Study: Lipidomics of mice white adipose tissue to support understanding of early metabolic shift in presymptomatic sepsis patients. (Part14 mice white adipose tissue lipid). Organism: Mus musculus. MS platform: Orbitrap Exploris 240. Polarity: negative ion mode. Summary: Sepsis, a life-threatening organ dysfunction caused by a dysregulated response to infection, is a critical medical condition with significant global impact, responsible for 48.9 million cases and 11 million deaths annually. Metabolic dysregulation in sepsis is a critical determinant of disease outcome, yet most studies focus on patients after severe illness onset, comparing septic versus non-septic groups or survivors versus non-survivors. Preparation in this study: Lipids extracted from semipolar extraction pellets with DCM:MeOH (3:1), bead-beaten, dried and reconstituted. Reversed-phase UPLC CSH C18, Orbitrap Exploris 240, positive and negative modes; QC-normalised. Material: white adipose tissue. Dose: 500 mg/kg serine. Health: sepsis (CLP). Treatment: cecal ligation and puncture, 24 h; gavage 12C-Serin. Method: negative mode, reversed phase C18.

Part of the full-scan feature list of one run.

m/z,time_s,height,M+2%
812.581,527,1.5e5,14
1018.038,527,1.4e5,59
852.063,527,1.4e5,107
948.182,528,1.6e5,-
709.551,534,2.0e5,11
816.575,536,4.5e5,13
1255.999,539,1.6e5,-
931.131,539,1.2e5,-
1257.997,540,2.4e5,73
672.497,540,2.0e5,-
995.076,540,1.2e5,-
1085.128,541,8.3e5,-
219.845,541,7.8e5,-
893.154,541,1.9e5,66
1266.028,541,1.5e5,-
703.496,541,2.5e5,13
263.889,541,2.0e5,-
1268.026,541,2.0e5,-
771.484,541,1.7e5,-
1247.103,542,1.1e5,91
784.353,543,4.7e5,68
778.320,543,4.1e5,-
502.138,543,2.6e5,-
255.822,543,1.9e5,-
775.457,543,1.2e5,-
492.109,543,1.6e5,-
221.842,544,5.3e5,-
203.087,545,1.6e5,-
858.487,545,1.5e5,-
790.500,545,4.6e5,14
852.470,545,2.9e5,17
920.457,545,1.8e5,-
494.106,545,1.3e5,-
1021.199,547,7.8e5,-
223.840,547,1.1e5,-
970.203,547,3.8e5,71
854.591,547,1.7e5,-
996.095,548,9.3e5,103
727.107,548,5.0e5,56
907.207,548,3.3e5,-
1025.155,548,2.9e5,109
977.171,549,4.5e5,84
943.184,549,3.9e5,108
908.208,549,3.2e5,52
1198.029,549,1.2e5,76
775.597,549,6.2e5,13
878.591,550,4.0e5,-
215.868,552,5.0e5,-
352.853,553,1.8e5,-
752.523,553,1.5e5,-
953.122,553,2.4e5,81
207.837,554,6.2e5,-
205.840,554,6.0e5,-
504.135,554,1.6e5,-
229.921,555,3.1e5,-
209.834,555,2.3e5,-
219.892,555,1.7e5,-
231.918,556,2.1e5,-
908.518,556,1.4e5,-
846.547,559,2.1e5,18
698.294,567,1.5e5,88
305.936,567,1.3e5,-
303.939,568,1.9e5,-
221.889,568,1.6e5,-
698.513,572,8.9e5,12
1085.128,572,4.4e5,-
1257.996,572,1.1e5,55
1087.128,574,5.4e5,36
995.110,574,1.7e5,-
1086.129,574,4.5e5,-
993.113,574,1.3e5,-
949.179,574,1.3e5,-
202.079,575,1.0e6,-
990.165,575,7.9e5,65
203.087,575,2.9e5,-
1030.115,575,2.0e5,62
794.547,575,1.8e5,-
1020.092,575,1.7e5,-
933.215,576,3.2e5,77
968.115,576,2.4e5,-
801.612,576,2.0e5,-
378.918,576,1.4e5,-
1004.218,576,1.3e5,-
994.184,576,3.1e5,70
728.523,576,2.2e5,-
973.197,576,2.1e5,-
889.196,576,1.7e5,84
975.263,576,1.5e5,-
1005.219,576,1.5e5,43
940.550,576,1.5e5,-
1035.073,576,1.4e5,-
727.107,577,7.4e5,57
872.562,577,5.0e5,14
977.102,577,2.2e5,-
1002.520,577,1.6e5,-
889.251,577,1.3e5,-
461.116,577,1.3e5,-
907.207,578,7.3e5,75
945.182,578,6.7e5,48
977.170,578,6.0e5,67
943.184,578,5.8e5,-
985.133,578,4.4e5,-
970.199,578,4.1e5,76
934.533,578,2.6e5,18
730.106,578,2.0e5,-
875.145,578,1.8e5,73
1022.093,578,1.7e5,-
863.163,578,1.6e5,64
922.151,578,2.1e5,53
1002.089,578,1.5e5,-
997.187,578,1.3e5,-
997.096,580,1.0e6,-
1080.143,580,2.0e5,-
1027.158,580,1.9e5,-
1034.068,580,1.6e5,-
921.149,580,2.8e5,-
1070.113,581,2.0e5,-
1072.109,582,2.2e5,51
1081.145,584,1.7e5,-
492.109,586,1.5e5,-
724.528,586,1.8e5,-
766.539,586,1.5e5,-
736.336,586,1.3e5,-
728.305,587,1.6e5,21
599.500,588,3.2e5,10
671.398,588,2.4e5,40
653.480,588,1.1e5,-
572.481,588,5.0e5,30
724.309,588,4.5e5,101
661.369,588,3.2e5,62
650.497,588,2.5e5,-
734.338,588,1.8e5,-
1087.128,589,3.4e5,43
1013.087,589,1.8e5,67
1257.997,589,1.5e5,74
681.427,589,1.1e5,-
743.138,590,1.3e5,-
352.853,591,2.1e5,-
1030.094,591,1.7e5,-
212.911,591,1.6e5,-
1006.109,591,1.4e5,-
1040.121,592,3.6e5,74
1032.091,592,2.1e5,64
997.077,593,3.2e5,-
858.526,593,1.5e5,-
922.578,593,2.9e5,20
984.549,593,1.7e5,19
977.152,594,3.4e5,76
1052.009,594,2.1e5,-
1052.536,594,1.2e5,-
1062.063,594,1.1e5,-
898.578,594,1.1e5,-
996.077,595,4.2e5,-
1056.044,595,4.1e5,-
1038.121,595,3.3e5,-
992.075,595,2.3e5,83
1036.985,595,1.7e5,-
1070.098,595,1.1e5,-
1007.107,595,1.1e5,-
1046.014,595,8.4e5,-
986.046,595,5.9e5,94
984.042,595,5.2e5,-
1058.042,595,4.8e5,43
982.045,595,4.3e5,-
998.075,595,3.8e5,39
963.119,596,4.7e5,87
1037.983,596,3.3e5,75
1037.120,596,3.1e5,-
978.018,596,1.4e5,-
1035.984,597,2.0e5,-
991.042,597,1.8e5,-
967.108,599,1.9e5,-
1071.167,600,2.2e5,93
968.103,601,2.0e5,-
880.606,601,1.3e5,17
958.072,602,1.2e5,-
724.309,603,5.3e5,98
728.304,603,1.9e5,18
734.338,603,1.8e5,66
1100.197,608,1.3e5,-
1082.121,609,3.0e5,99
1097.198,609,2.2e5,-
1019.182,610,2.6e5,-
1021.183,611,3.6e5,55
1128.034,611,1.4e5,75
217.866,612,3.4e5,-
1136.065,612,2.0e5,-
1099.197,612,2.0e5,-
1074.093,613,5.5e5,-
1072.095,613,4.7e5,-
1138.063,613,3.3e5,-
1092.058,613,2.5e5,82
313.968,613,1.8e5,-
1053.167,613,1.6e5,89
597.100,613,1.2e5,-
595.100,613,2.7e5,-
983.205,613,2.7e5,90
766.539,613,1.3e5,-
1079.187,614,4.6e5,-
1029.198,614,2.8e5,-
